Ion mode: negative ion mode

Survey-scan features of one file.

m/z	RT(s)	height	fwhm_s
838.507	935	2.0e1	6
167.868	935	1.5e1	4
537.332	935	2.8e1	5
276.791	935	2.8e1	17
569.407	935	2.1e1	6
916.696	935	2.0e1	5
697.508	936	3.9e1	7
290.785	936	2.0e1	8
915.692	936	1.6e1	5
1133.870	936	3.0e1	3
871.654	936	1.5e1	3
375.720	936	1.4e1	3
702.536	936	1.3e1	4
1107.855	936	1.1e1	6
183.863	937	2.0e1	3
390.720	937	1.7e1	5
1105.866	938	2.5e1	4
376.717	938	1.8e1	5
507.403	938	1.1e1	4
807.646	938	1.7e1	5
112.989	939	5.2e1	35
965.805	939	4.6e1	10
176.868	939	1.9e1	3
628.457	939	7.1e1	13
1120.893	939	5.2e1	9
382.285	939	4.1e1	5
118.931	939	3.1e1	5
698.490	939	2.5e1	5
272.798	939	2.5e1	4
263.173	939	1.5e1	7
201.862	940	4.2e1	5
467.358	940	1.3e1	4
711.500	940	2.9e1	6
980.795	940	2.4e1	5
276.796	940	2.1e1	4
197.863	940	1.9e1	12
741.477	941	6.5e1	13
1119.884	941	6.1e1	7
293.189	941	2.7e1	7
699.510	941	2.7e1	3
102.934	942	1.9e1	4
176.860	942	1.1e1	3
697.521	942	3.5e1	4
118.934	942	2.8e1	4
174.868	942	2.5e1	14
114.937	943	4.6e1	32
198.868	943	2.2e1	4
201.865	943	3.7e1	6
967.831	943	2.2e1	4
981.788	943	1.9e1	3
699.489	943	1.5e1	4
376.718	943	1.4e1	4
1136.886	943	1.2e1	3
274.799	944	4.1e1	9
480.382	944	1.6e1	4
713.183	945	3.2e1	11
299.790	945	2.3e1	5
184.866	946	3.4e1	3
374.723	946	2.2e1	5
183.863	946	1.7e1	9
287.796	946	1.6e1	4
691.566	946	1.5e1	4
697.503	947	4.7e1	5
951.813	947	3.5e1	3
509.334	947	1.8e1	5
683.509	948	5.7e1	16
952.799	948	2.5e1	6
763.587	948	1.9e1	3
1002.273	948	1.7e1	4
531.122	948	1.5e1	4
966.814	948	4.3e1	12
114.941	949	4.6e1	7
1133.871	949	4.6e1	6
885.663	949	1.0e1	6
113.928	949	4.2e1	7
452.342	949	2.8e1	3
715.459	949	2.0e1	4
217.856	950	1.5e1	5
284.796	950	1.3e1	5
134.897	950	2.4e1	8
981.795	950	2.3e1	4
806.639	950	2.3e1	4
1122.883	950	1.8e1	9
357.163	951	5.8e1	4
356.170	951	3.2e1	5
283.788	951	3.1e1	9
255.241	951	2.8e1	4
134.900	951	2.7e1	17
427.174	951	2.1e1	6
446.170	951	1.9e1	3
667.517	951	1.1e1	3
670.522	951	2.1e1	5
276.791	951	1.7e1	5
982.819	951	1.4e1	4
136.897	951	1.4e1	5
144.930	952	5.8e1	6
725.535	952	2.4e1	9
705.459	952	2.1e1	3
169.883	952	1.8e1	5
959.605	952	1.6e1	6
